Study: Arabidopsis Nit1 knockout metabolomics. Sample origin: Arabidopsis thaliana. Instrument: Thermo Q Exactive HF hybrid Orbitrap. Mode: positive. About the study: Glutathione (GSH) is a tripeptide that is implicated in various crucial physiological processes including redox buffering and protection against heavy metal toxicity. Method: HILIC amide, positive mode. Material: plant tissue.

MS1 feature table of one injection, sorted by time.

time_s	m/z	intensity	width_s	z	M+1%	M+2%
82	114.0374	1.5e6	9	-	-	-
82	137.0600	1.4e6	4	-	-	-
82	86.0601	1.1e6	1	-	-	-
82	190.0899	9.3e5	2	-	-	-
82	211.0071	8.5e5	2	-	-	-
82	97.1014	8.3e5	2	-	-	-
82	233.1864	8.3e5	1	-	-	-
82	97.0399	6.0e6	2	-	-	-
82	212.0235	2.6e6	2	-	-	-
82	335.1607	2.5e6	2	-	-	-
82	344.0537	2.1e6	2	-	-	-
82	252.0185	1.5e6	2	-	-	-
82	333.1339	1.0e6	2	-	-	-
82	296.0250	9.7e5	2	-	-	-
82	132.1021	8.8e5	2	-	-	-
82	219.0767	8.5e5	2	-	-	-
82	131.0686	8.5e5	2	-	-	-
83	86.0602	7.6e6	1	-	-	-
83	130.0501	7.0e6	2	1	5	-
83	176.0743	6.4e6	2	-	-	-
83	321.1484	5.7e6	2	-	-	-
83	156.1022	5.6e6	2	-	-	-
83	251.0886	5.4e6	2	-	-	-
83	195.9923	4.2e6	2	-	-	-
83	159.1131	4.1e6	2	-	-	-
83	191.0852	3.6e6	2	-	-	-
83	174.1128	3.2e6	2	1	8	-
83	112.0395	2.2e6	2	-	-	-
83	266.0342	2.1e6	2	-	-	-
83	128.1072	1.7e6	2	-	-	-
83	139.0756	1.3e6	2	-	-	-
83	84.0446	1.1e6	11	-	-	-
83	148.0251	1.0e6	2	-	-	-
83	111.0555	9.6e5	2	-	-	-
83	102.1279	4.7e6	12	-	-	-
83	194.0672	3.6e6	2	1	5	-
83	161.0746	1.8e6	2	-	-	-
83	60.0447	1.3e6	2	-	-	-
84	162.0586	4.0e6	2	-	-	-
84	188.0921	2.3e6	2	-	-	-
84	192.0771	2.1e6	2	-	-	-
84	229.0711	1.9e6	2	-	-	-
84	264.1083	1.3e6	2	-	-	-
84	188.0557	1.2e6	4	-	-	-
84	84.0446	6.2e6	2	-	-	-
84	610.2140	5.4e6	3	1	32	7
84	212.1497	4.1e6	2	-	-	-
84	762.5283	2.4e6	4	1	40	-
84	593.1874	1.3e6	3	1	33	-
84	575.5049	1.1e6	3	1	43	-
84	573.4890	2.4e6	4	1	41	-
84	110.0603	1.0e6	2	-	-	-
85	571.4732	3.6e6	4	1	40	-
85	760.5135	3.4e6	4	1	49	-
85	283.1756	3.0e6	2	1	11	-
85	374.1452	1.6e6	3	1	14	-
85	351.1082	9.6e5	3	1	21	-
86	164.0742	3.0e6	2	1	6	5
86	111.0554	8.4e5	2	-	-	-
86	207.0656	4.9e6	4	1	12	-
86	144.9824	4.1e6	13	-	-	-
86	125.0712	2.4e6	2	1	6	-
86	102.0552	1.3e6	3	-	-	-
86	392.0241	1.1e6	3	1	14	17
87	221.0925	7.3e6	3	1	13	-
87	388.2548	5.9e6	3	1	18	3
87	279.1379	5.4e6	3	1	11	5
87	149.0746	3.9e6	2	1	7	5
87	89.0711	3.2e6	2	-	-	-
87	332.3318	2.1e6	2	1	25	-
87	261.1272	1.3e6	3	1	11	-
87	168.1234	6.6e6	2	1	7	-
87	79.0214	6.3e6	2	-	-	-
87	61.0400	1.1e6	7	-	-	-
88	189.0527	9.5e5	2	-	-	-
88	128.0708	8.7e5	3	1	8	-
88	432.2811	3.1e6	5	1	22	4
89	118.0653	1.7e6	4	-	-	-
89	229.0378	1.1e6	3	1	13	-
89	194.0308	1.1e6	3	-	-	-
89	181.0974	9.7e5	3	1	10	-
90	304.3004	1.3e6	2	1	24	-
90	139.0868	1.3e6	3	1	8	-
90	61.0400	1.1e6	2	-	-	-
91	88.0759	3.9e6	12	-	-	-
91	117.0564	2.7e6	3	-	-	-
91	218.0074	2.2e6	3	1	6	11
91	476.3073	2.0e6	5	1	21	4
91	202.0334	1.1e6	3	1	7	9
91	421.0174	8.3e5	3	1	16	61
91	118.0864	1.9e6	3	1	8	-
91	284.3316	8.8e5	3	1	20	-
92	146.0605	2.4e6	5	1	11	-
92	252.0185	4.2e6	4	1	6	13
92	340.0525	9.8e5	4	1	15	9
92	84.0446	8.5e5	5	-	-	-
92	188.0201	8.4e5	3	-	-	-
93	88.0759	3.7e6	3	-	-	-
93	118.0653	1.7e6	1	-	-	-
93	520.3336	9.8e5	6	1	24	4
94	118.0653	1.7e6	7	-	-	-
95	166.0358	3.8e6	2	1	6	9
95	92.0371	1.1e6	3	1	7	-
95	164.1073	8.4e5	3	1	10	-
96	410.1308	2.0e6	5	1	17	7
96	84.0446	8.9e5	19	1	4	-
97	195.1231	1.9e6	7	-	-	-
98	158.0273	4.0e6	11	1	6	4
98	116.0708	1.5e6	7	-	-	-
98	121.9663	8.6e5	2	-	-	-
98	103.9557	2.2e6	1	-	-	-
99	191.0818	5.6e6	3	1	9	-
99	229.0378	1.1e6	3	-	-	-
99	103.9557	6.2e6	2	1	2	45
99	121.9664	4.8e6	3	1	2	23
99	126.0552	1.6e6	5	1	6	-
99	118.0653	1.9e6	4	-	-	-
99	104.0708	1.8e6	3	-	-	-
99	187.1444	1.7e6	3	1	8	-
99	131.9619	9.1e5	3	-	-	-
99	233.9151	8.6e5	2	-	-	-
100	239.1492	1.1e6	6	1	10	-
101	88.0759	3.8e6	7	1	6	-
101	163.1331	2.1e6	8	-	-	-
101	151.0790	1.9e6	2	1	7	-
101	139.0504	6.1e6	6	1	7	-
101	123.0476	1.3e6	2	-	-	-
101	156.1022	1.1e6	7	1	11	-
102	121.0399	3.5e6	4	1	7	-
103	144.0658	1.2e6	2	1	8	-
103	96.0446	1.2e6	2	-	-	-
104	322.0927	1.8e6	5	1	15	-
105	214.2532	4.2e6	3	1	14	-
105	88.0759	3.7e6	4	-	-	-
105	238.0998	9.3e5	3	1	19	33
105	130.1592	1.6e6	7	-	-	-
105	230.2483	1.3e6	3	1	15	-
108	87.0555	5.6e6	3	1	4	-
109	88.0759	3.8e6	15	-	-	-
109	396.1152	8.9e5	5	1	19	7
110	206.1213	3.0e6	3	1	8	5
110	130.0501	2.0e6	18	-	-	-
110	61.0400	1.2e6	13	-	-	-
112	146.0636	7.1e6	11	-	-	-
112	387.2020	1.2e6	4	1	20	-
113	116.0708	1.6e6	19	1	7	-
114	137.0632	6.4e6	2	1	7	5
114	813.2587	8.7e5	13	1	51	-
114	278.1504	8.6e5	7	1	16	-
114	122.0966	8.3e5	18	-	-	-
114	119.0527	9.9e5	4	1	9	-
114	272.1320	9.8e5	9	1	16	-
117	122.0966	4.9e6	3	1	8	-
117	130.0501	2.1e6	7	1	10	-
117	369.1187	1.6e6	6	1	17	-
117	829.2327	1.2e6	15	1	42	19
117	303.1344	8.2e5	4	1	18	-
117	235.1808	1.2e6	3	1	15	-
118	384.1329	9.7e5	3	1	15	-
118	118.0653	2.1e6	19	-	-	-
118	210.0976	1.9e6	2	1	7	-
119	535.1818	4.5e6	7	1	29	6
119	808.3034	3.8e6	7	1	39	11
119	168.0658	2.0e6	18	-	-	-
119	91.0544	1.2e6	2	-	-	-
119	146.0636	6.0e6	4	-	-	-
119	102.1279	4.4e6	21	-	-	-
119	118.0653	3.5e6	2	-	-	-
120	180.1021	2.7e6	3	1	12	-
120	144.1749	3.0e6	3	1	9	-
121	179.0705	8.2e5	6	-	-	-
122	91.0544	3.9e6	4	1	9	-
122	130.1592	2.0e6	6	-	-	-
122	419.1555	1.7e6	5	1	29	-
122	92.0371	1.2e6	8	-	-	-
122	464.2132	7.6e6	7	1	25	5
122	118.0653	6.7e6	3	-	-	-
122	147.0442	5.1e6	4	1	10	-
122	109.0432	3.5e6	5	-	-	-
122	109.0456	2.2e6	5	-	-	-
123	179.0740	5.4e6	4	1	9	6
123	161.0633	5.4e6	4	1	7	5
123	118.0654	3.7e6	3	1	15	-
124	155.0704	3.6e6	6	-	-	-
124	133.1013	3.2e6	5	1	10	-
124	137.0600	2.6e6	7	1	12	-
124	137.0963	2.3e6	5	1	8	-
124	105.0337	1.3e6	6	-	-	-
124	127.1232	1.1e6	3	-	-	-
124	316.1395	1.1e6	5	1	21	-
125	388.2337	8.5e5	6	1	23	-
125	146.0603	1.7e6	4	1	11	-
125	225.0756	1.1e6	5	1	18	-
126	207.0768	1.5e6	3	1	14	24
126	130.0501	2.3e6	9	-	-	-
126	183.0655	8.4e5	5	-	-	-
127	102.1280	4.5e6	3	-	-	-
127	146.0813	1.6e6	6	1	7	16
127	86.0602	1.5e6	5	1	5	-
128	223.1332	4.2e6	5	1	16	-
